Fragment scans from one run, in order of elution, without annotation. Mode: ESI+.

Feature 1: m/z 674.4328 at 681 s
92.050;0.02,97.059;0.02,98.978;0.03,125.009;0.07
184.080;0.05,263.092;0.02,295.165;0.01,310.297;0.02
331.157;0.03,337.012;0.02,409.314;0.02,415.242;0.02
420.201;0.01,436.189;0.02,445.347;0.02,459.273;0.01
478.336;0.02,493.356;0.02,533.455;0.02,536.472;0.02
550.360;0.02,609.341;0.02,613.360;0.01,618.518;0.02
654.446;0.02,656.375;0.01,657.512;0.02,658.500;0.02
658.658;0.02,659.412;0.06,660.402;0.02,661.442;0.03
666.579;0.03,671.429;0.03,672.412;0.03,674.438;1.00

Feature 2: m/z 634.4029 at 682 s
98.976;0.40,103.032;0.21,104.101;0.27,109.095;0.23
113.082;0.27,124.992;1.00,184.091;0.36,185.124;0.34
279.135;0.22,282.268;0.26,311.293;0.25,325.268;0.24
335.265;0.42,337.260;0.61,338.274;0.33,339.281;0.48
355.258;0.40,356.078;0.23,357.116;0.26,389.468;0.24
398.310;0.29,407.286;0.21,411.186;0.26,476.274;0.26
493.376;0.62,494.399;0.29,495.372;0.33,497.425;0.31
506.446;0.28,529.263;0.27,599.489;0.24,599.680;0.28
618.424;0.23,620.408;0.33,632.442;0.42,632.620;0.20

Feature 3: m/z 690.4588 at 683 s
98.981;0.05,104.109;0.04,107.083;0.02,125.000;0.11
133.075;0.02,184.070;0.05,302.322;0.01,361.175;0.02
363.312;0.02,368.260;0.01,376.057;0.01,403.242;0.02
417.258;0.02,503.307;0.02,508.403;0.01,534.389;0.02
549.381;0.02,550.358;0.02,551.300;0.01,594.341;0.01
605.433;0.01,607.375;0.02,612.480;0.01,636.427;0.01
640.435;0.01,645.432;0.05,653.429;0.01,672.480;0.01
673.429;0.18,673.592;0.02,674.429;0.13,675.447;0.03
686.874;0.02,687.442;0.01,688.464;0.16,690.468;1.00

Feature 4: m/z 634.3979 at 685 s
86.094;0.02,93.068;0.03,104.108;0.02,123.121;0.02
125.009;0.11,135.122;0.03,184.070;0.09,184.147;0.02
266.289;0.03,308.291;0.04,317.234;0.02,337.017;0.02
337.277;0.03,338.358;0.02,358.051;0.02,364.697;0.02
382.881;0.02,435.234;0.02,470.357;0.03,477.337;0.02
494.388;0.06,495.400;0.02,496.347;0.02,501.383;0.02
573.247;0.03,575.264;0.02,590.359;0.02,599.485;0.03
617.508;0.04,618.485;0.02,619.397;0.03,621.417;0.03
631.375;0.03,632.363;0.02,632.655;0.02,634.406;1.00

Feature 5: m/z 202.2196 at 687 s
100.110;0.36,102.097;0.04,142.159;1.00,143.164;0.15

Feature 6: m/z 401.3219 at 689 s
91.050;0.12,95.079;0.48,98.105;0.20,101.053;0.15
109.093;0.11,113.086;0.11,123.106;0.13,125.064;0.11
129.012;0.13,133.098;0.12,142.156;0.17,143.098;0.09
147.112;0.13,259.162;0.08,261.086;0.08,263.223;0.15
276.291;0.17,277.224;0.44,279.226;0.19,281.204;0.27
287.161;0.13,294.872;0.08,295.217;1.00,296.228;0.37
299.257;0.45,331.264;0.16,336.309;0.09,337.147;0.12
341.170;0.10,347.296;0.11,365.303;0.41,366.317;0.13
384.327;0.10,385.354;0.11,386.347;0.14,399.159;0.09

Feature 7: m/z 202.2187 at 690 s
100.108;0.73,101.110;0.16,142.157;1.00,143.152;0.04

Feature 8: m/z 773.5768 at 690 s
95.084;0.03,102.055;0.03,104.132;0.04,111.028;0.03
125.006;0.03,133.103;0.03,147.116;0.02,162.959;0.03
184.082;0.06,186.077;0.04,289.292;0.03,307.305;0.02
355.069;0.04,372.091;0.03,382.003;0.03,385.265;0.06
392.286;0.07,475.052;0.02,515.775;0.02,519.129;0.02
573.495;0.02,590.536;0.02,635.163;0.02,635.551;0.02
681.533;0.03,682.248;0.04,700.230;0.04,717.407;0.03
719.441;0.03,736.669;0.02,748.482;0.02,760.518;0.03
769.193;0.02,769.994;0.03,770.168;0.03,773.579;1.00

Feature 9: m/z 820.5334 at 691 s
98.988;0.06,162.950;0.07,177.968;0.03,290.748;0.03
318.041;0.03,318.761;0.04,329.181;0.06,341.290;0.07
367.305;0.05,432.344;0.06,476.296;0.04,518.574;0.05
551.461;0.03,559.527;0.06,636.519;0.05,637.472;0.12
638.462;0.10,641.111;0.03,676.657;0.08,704.455;0.04
705.801;0.04,725.509;0.09,745.296;0.06,757.314;0.04
759.544;0.04,761.463;0.25,762.481;0.17,763.485;0.11
764.526;0.04,784.462;0.03,803.195;0.04,806.496;0.05
810.847;0.03,817.665;0.04,818.198;0.05,820.531;1.00

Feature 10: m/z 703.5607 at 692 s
98.977;0.03,115.092;0.03,124.998;0.31,184.074;0.17
268.981;0.03,283.099;0.03,299.060;0.04,331.306;0.04
337.278;0.09,339.303;0.05,355.070;0.03,357.071;0.04
367.247;0.03,371.091;0.11,373.105;0.03,445.126;0.05
463.319;0.04,470.369;0.03,503.315;0.07,504.304;0.03
521.392;0.03,535.320;0.03,554.518;0.03,561.365;0.03
561.531;0.03,563.494;0.10,564.532;0.03,643.358;0.03
683.519;0.03,685.494;0.09,687.434;0.04,689.476;0.13
700.443;0.13,701.552;0.57,701.748;0.04,703.565;1.00

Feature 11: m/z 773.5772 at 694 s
104.106;0.04,125.000;0.04,266.166;0.05,270.227;0.02
283.028;0.03,285.010;0.02,343.098;0.04,367.360;0.03
371.109;0.02,373.099;0.05,385.269;0.05,392.173;0.02
392.270;0.02,397.409;0.02,416.300;0.03,445.128;0.05
505.469;0.02,508.309;0.02,525.790;0.03,529.354;0.03
565.649;0.03,578.495;0.03,585.225;0.03,635.965;0.02
711.366;0.03,712.139;0.02,714.451;0.03,715.410;0.02
717.387;0.03,731.492;0.03,735.555;0.02,756.557;0.04
769.332;0.03,770.517;0.02,772.065;0.02,773.586;1.00

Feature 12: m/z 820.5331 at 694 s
120.081;0.51,162.953;0.47,262.250;0.17,304.854;0.38
390.289;0.16,399.841;0.41,428.926;0.36,440.801;0.21
502.381;0.53,578.339;0.26,618.341;0.34,623.455;0.27
635.652;0.17,641.498;0.19,675.458;0.28,681.551;0.26
754.516;0.37,759.197;0.21,759.527;0.17,761.441;0.22
761.699;0.38,762.458;0.33,762.637;0.37,763.455;1.00
763.853;0.30,764.512;0.18,768.640;0.20,785.493;0.42
789.553;0.27,805.593;0.17,806.293;0.35,808.143;0.24
810.591;0.40,811.625;0.19,814.975;0.22,816.450;0.34

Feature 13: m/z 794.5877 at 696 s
91.046;0.03,98.976;0.02,100.985;0.03,104.106;0.03
105.080;0.03,109.103;0.03,124.997;0.15,143.006;0.03
184.089;0.04,282.273;0.02,284.705;0.03,290.753;0.03
305.988;0.02,358.261;0.03,465.332;0.02,466.282;0.03
513.596;0.03,583.424;0.02,635.589;0.03,653.549;0.08
654.561;0.06,656.555;0.02,703.476;0.02,723.541;0.03
735.490;0.05,736.432;0.05,737.439;0.18,738.455;0.06
753.480;0.03,758.563;0.05,778.658;0.03,780.531;0.02
781.551;0.05,785.557;0.04,788.806;0.03,794.588;1.00

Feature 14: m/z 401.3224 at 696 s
92.990;0.09,105.064;0.20,109.113;0.28,113.087;0.15
121.065;0.19,121.112;0.29,124.995;0.20,129.014;0.26
133.092;0.19,135.134;0.22,142.167;0.15,145.091;0.23
260.187;0.08,263.234;0.19,277.078;0.15,277.224;0.85
281.781;0.06,295.021;0.06,295.138;0.17,295.227;0.51
296.225;0.23,299.227;0.12,315.236;0.09,318.240;0.08
336.291;0.22,342.290;0.25,347.161;0.17,347.285;0.45
365.302;1.00,365.410;0.17,366.291;0.24,367.332;0.15
383.323;0.12,385.211;0.18,399.112;0.10,399.285;0.29

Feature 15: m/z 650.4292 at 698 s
95.086;0.03,98.972;0.02,104.126;0.03,107.041;0.02
109.098;0.03,124.993;0.02,184.072;0.04,264.273;0.07
280.259;0.02,284.768;0.03,309.280;0.12,312.294;0.02
464.309;0.02,470.734;0.02,494.262;0.02,550.338;0.02
592.399;0.02,597.345;0.02,607.421;0.02,614.849;0.02
615.594;0.02,618.751;0.02,630.762;0.02,632.475;0.02
632.640;0.07,632.960;0.02,633.410;0.28,633.590;0.03
634.401;0.15,634.880;0.02,635.413;0.03,636.504;0.02
637.288;0.02,648.423;0.12,648.632;0.02,650.436;1.00

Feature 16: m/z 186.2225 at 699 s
130.158;1.00,131.158;0.45,132.050;0.05

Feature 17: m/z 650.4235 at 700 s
98.977;0.08,101.002;0.06,124.996;0.22,137.117;0.06
143.001;0.05,184.074;0.09,264.275;0.06,309.286;0.09
310.287;0.06,315.253;0.06,368.389;0.05,395.175;0.04
431.398;0.05,478.346;0.09,489.335;0.05,571.462;0.05
594.371;0.06,608.444;0.07,615.353;0.04,615.496;0.04
617.492;0.06,630.638;0.05,632.399;0.07,632.638;0.22
632.996;0.04,633.397;1.00,634.394;0.39,634.624;0.11
635.444;0.08,635.607;0.11,635.956;0.04,637.366;0.05
647.784;0.06,648.424;0.46

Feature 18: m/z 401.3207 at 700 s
95.075;0.18,98.987;0.30,105.064;0.20,109.123;0.33
111.089;0.27,114.103;0.23,121.102;0.07,129.040;0.14
142.157;0.27,155.098;0.22,157.101;0.20,218.051;0.07
275.731;0.06,275.953;0.06,276.102;0.14,277.213;0.80
279.010;0.08,279.165;0.15,279.299;0.20,281.238;0.36
282.149;0.10,283.257;0.22,294.739;0.07,295.083;0.10
295.235;1.00,296.214;0.22,297.238;0.35,299.287;0.07
300.254;0.15,327.179;0.22,343.007;0.15,347.308;0.18
348.310;0.14,365.018;0.10,367.095;0.11,399.325;0.17

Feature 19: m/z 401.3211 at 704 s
91.047;0.41,93.067;0.11,95.082;0.23,96.089;0.10
97.094;0.10,103.047;0.27,107.085;0.20,109.098;0.10
121.111;0.09,129.012;0.08,139.111;0.08,142.162;0.14
144.107;0.12,165.124;0.08,251.856;0.06,273.206;0.06
275.954;0.07,276.869;0.06,277.219;0.27,278.212;0.27
281.230;0.09,282.127;0.09,295.026;0.06,295.217;1.00
297.214;0.10,302.005;0.11,339.274;0.09,342.299;0.08
344.029;0.13,365.321;0.12,368.316;0.05,382.943;0.06
383.322;0.06,399.297;0.20

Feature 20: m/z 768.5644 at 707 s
98.975;0.07,104.103;0.08,109.107;0.06,110.102;0.05
111.114;0.05,117.067;0.10,119.066;0.04,124.999;0.25
184.073;0.32,282.827;0.04,293.062;0.04,338.341;0.06
341.135;0.06,341.299;0.14,342.301;0.04,375.426;0.05
390.353;0.04,404.280;0.04,467.374;0.04,577.616;0.06
624.509;0.23,625.502;0.17,627.528;1.00,628.536;0.50
628.736;0.04,629.581;0.06,672.509;0.05,714.446;0.05
715.988;0.05,735.612;0.06,749.759;0.04,754.518;0.06
755.549;0.04,765.503;0.10,766.548;0.28,766.788;0.05

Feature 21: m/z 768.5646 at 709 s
91.044;0.02,104.122;0.03,121.096;0.02,124.120;0.02
124.998;0.07,125.090;0.02,131.079;0.02,184.063;0.05
299.222;0.02,305.198;0.02,329.208;0.02,339.273;0.02
340.343;0.02,341.295;0.03,342.309;0.02,361.135;0.02
361.301;0.02,482.359;0.03,590.607;0.03,624.503;0.05
625.516;0.06,627.530;0.30,627.939;0.02,628.537;0.19
629.525;0.03,630.583;0.02,631.547;0.02,711.427;0.02
720.611;0.02,736.471;0.02,752.602;0.02,758.535;0.02
758.677;0.02,766.509;0.07,766.741;0.03,768.575;1.00

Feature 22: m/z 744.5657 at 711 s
107.098;0.04,109.101;0.06,124.995;0.07,184.074;0.05
309.184;0.07,313.307;0.05,459.419;0.04,503.289;0.06
505.290;0.04,547.345;0.05,601.513;0.14,602.512;0.21
603.533;1.00,604.538;0.42,605.543;0.11,606.526;0.04
647.417;0.08,658.435;0.05,684.539;0.05,726.460;0.05
727.559;0.44,728.572;0.10,729.523;0.06,741.478;0.10
742.506;0.56,742.768;0.05

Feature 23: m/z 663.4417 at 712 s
124.992;0.18,133.112;0.06,184.071;0.07,282.120;0.05
310.188;0.11,327.071;0.20,341.127;0.07,349.247;0.10
365.310;0.06,366.173;0.05,383.137;0.19,425.220;0.07
439.202;0.08,440.189;0.15,466.211;0.06,494.334;0.06
495.250;0.08,496.238;0.07,522.400;0.06,537.342;0.15
551.312;0.15,560.334;0.07,585.449;0.08,607.392;0.16
608.381;0.20,638.388;0.08,643.563;0.06,644.741;0.06
645.425;0.06,647.424;0.13,649.442;0.17,650.438;0.06
660.429;0.21,660.697;0.06,661.459;0.40,663.439;1.00

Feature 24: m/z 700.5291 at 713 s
104.112;0.14,115.085;0.09,124.997;0.18,184.074;0.27
284.706;0.13,297.080;0.10,299.067;0.13,350.281;0.09
355.067;0.16,359.029;0.09,360.020;0.10,364.258;0.14
369.297;0.09,370.360;0.09,371.110;0.13,371.784;0.11
422.316;0.09,429.115;0.15,435.297;0.12,450.301;0.12
459.285;0.17,468.300;0.10,484.377;0.14,488.965;0.09
503.316;0.37,587.393;0.14,595.438;0.10,639.461;0.19
644.443;0.15,683.522;1.00,684.530;0.39,685.508;0.23
686.500;0.12,687.432;0.14,697.424;0.11,698.439;0.52

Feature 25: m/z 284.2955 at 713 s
87.934;0.03,102.085;0.03,130.117;0.04,265.060;0.04
266.188;0.03,284.294;1.00

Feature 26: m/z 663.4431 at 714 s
93.064;0.12,125.023;0.12,183.006;0.11,184.074;0.10
282.109;0.09,284.007;0.12,327.095;0.31,341.117;0.10
343.235;0.11,344.370;0.10,379.089;0.10,383.140;0.33
395.248;0.11,411.761;0.10,432.441;0.16,439.207;0.34
453.376;0.10,461.268;0.10,470.350;0.12,495.271;0.27
496.258;0.12,537.347;0.25,552.315;0.15,607.387;0.53
608.389;0.17,609.385;0.09,621.427;0.23,622.438;0.12
625.418;0.10,645.428;0.18,647.409;0.24,649.426;0.33
654.469;0.09,660.422;0.18,661.444;0.40,663.441;1.00

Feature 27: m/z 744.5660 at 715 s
95.079;0.04,98.990;0.03,110.132;0.03,123.125;0.04
125.019;0.05,294.115;0.05,306.301;0.03,307.288;0.03
310.306;0.07,312.283;0.04,313.359;0.04,337.269;0.03
347.005;0.03,357.346;0.03,427.334;0.04,465.246;0.04
485.292;0.04,503.353;0.03,547.302;0.05,550.344;0.03
564.422;0.03,601.510;0.15,602.553;0.09,603.532;0.66
604.529;0.47,605.543;0.12,606.565;0.04,634.391;0.04
647.405;0.03,726.455;0.04,727.546;0.29,727.806;0.05
728.553;0.10,741.518;0.06,742.508;0.50,744.575;1.00

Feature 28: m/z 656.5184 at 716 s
108.081;0.07,119.086;0.10,270.792;0.06,303.299;0.08
309.270;0.08,313.310;0.12,314.301;0.09,321.265;0.06
327.214;0.08,331.940;0.07,337.210;0.06,357.334;0.07
358.343;0.08,365.308;0.12,371.223;0.05,383.238;0.07
383.317;0.06,397.250;0.12,415.258;0.11,459.277;0.45
460.292;0.08,470.346;0.06,477.343;0.08,481.387;0.06
506.415;0.06,517.389;0.05,519.395;0.08,524.839;0.06
533.403;0.07,551.463;0.08,578.084;0.10,584.019;0.07
637.249;0.06,639.506;1.00,640.496;0.41,641.495;0.17

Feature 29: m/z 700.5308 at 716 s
105.066;0.08,115.069;0.05,124.995;0.21,184.075;0.14
279.176;0.05,284.702;0.05,297.084;0.08,313.731;0.06
314.705;0.05,321.271;0.05,343.240;0.05,355.051;0.09
356.069;0.07,357.336;0.07,359.008;0.05,371.096;0.17
372.097;0.06,372.758;0.05,373.103;0.06,395.307;0.04
429.076;0.05,453.339;0.05,465.340;0.04,466.339;0.06
497.371;0.05,503.305;0.19,520.363;0.05,536.853;0.05
566.388;0.05,644.454;0.14,674.634;0.04,683.535;0.34
684.514;0.22,685.516;0.10,698.455;0.12,700.541;1.00

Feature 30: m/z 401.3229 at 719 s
95.068;0.16,98.088;0.16,99.019;0.20,105.076;0.13
109.105;0.35,123.116;0.11,128.891;0.12,129.165;0.12
142.176;0.16,259.204;0.09,277.213;1.00,278.226;0.59
279.218;0.12,280.120;0.08,282.245;0.11,293.289;0.20
295.238;0.12,296.240;0.33,297.220;0.18,299.270;0.25
305.983;0.09,311.295;0.14,336.281;0.09,342.013;0.15
346.842;0.05,347.331;0.05,349.269;0.14,365.345;0.10
366.300;0.09,385.023;0.15,385.884;0.04,393.700;0.08
399.196;0.40,399.315;0.08,399.727;0.05

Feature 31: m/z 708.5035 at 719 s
327.075;0.10,383.144;0.22,384.141;0.14,385.145;0.04
439.202;0.62,440.207;0.23,495.263;0.25,496.263;0.08
551.317;0.05,607.396;0.14,608.380;0.13,663.451;1.00
664.454;0.57,665.471;0.08,689.464;0.14,690.449;0.06
691.464;0.05,706.571;0.07,708.513;0.28

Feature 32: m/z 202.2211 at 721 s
100.109;0.52,101.112;0.04,142.157;1.00,143.159;0.16

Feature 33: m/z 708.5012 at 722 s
327.076;0.11,383.138;0.43,439.198;0.62,439.392;0.04
440.205;0.23,495.262;0.60,496.267;0.22,497.253;0.04
551.318;0.07,607.391;0.21,608.397;0.05,663.454;1.00
664.454;0.59,665.441;0.07,689.474;0.14

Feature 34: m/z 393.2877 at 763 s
122.024;0.05,277.215;0.10,359.023;0.08,391.295;0.06
393.294;1.00

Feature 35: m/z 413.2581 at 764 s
301.141;0.29,329.280;0.07,413.260;1.00

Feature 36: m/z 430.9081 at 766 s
158.967;1.00,169.948;0.18,177.017;0.36,294.946;0.50
295.204;0.14,295.969;0.34,298.817;0.12,397.179;0.32

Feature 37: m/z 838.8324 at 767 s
158.963;0.08,256.767;0.06,294.937;0.11,430.915;1.00
431.068;0.10,431.917;0.34,432.924;0.09,443.796;0.04
448.918;0.05,471.944;0.06,472.062;0.05,572.906;0.04
769.370;0.06

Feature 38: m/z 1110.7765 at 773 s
158.967;0.06,294.934;0.06,430.914;1.00,431.916;0.08
566.885;0.35,702.863;0.27,703.870;0.05,838.835;0.56
839.837;0.10,974.812;0.07

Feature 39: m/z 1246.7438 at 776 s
158.966;0.09,294.937;0.06,430.912;1.00,431.926;0.06
702.863;0.28,703.867;0.05,838.852;0.19,974.819;0.39
975.814;0.07,1110.779;0.04,1246.747;0.04

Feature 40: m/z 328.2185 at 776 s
98.093;1.00,310.229;0.17

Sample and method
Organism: Homo sapiens
Mass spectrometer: micrOTOF-Q II
Study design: Metabolomics and lipidomics of cells infected with SARS-CoV-2 to find biomarkers of the inflammatory condition.
Method: HPLC-MS, micrOTOF-Q II
Project: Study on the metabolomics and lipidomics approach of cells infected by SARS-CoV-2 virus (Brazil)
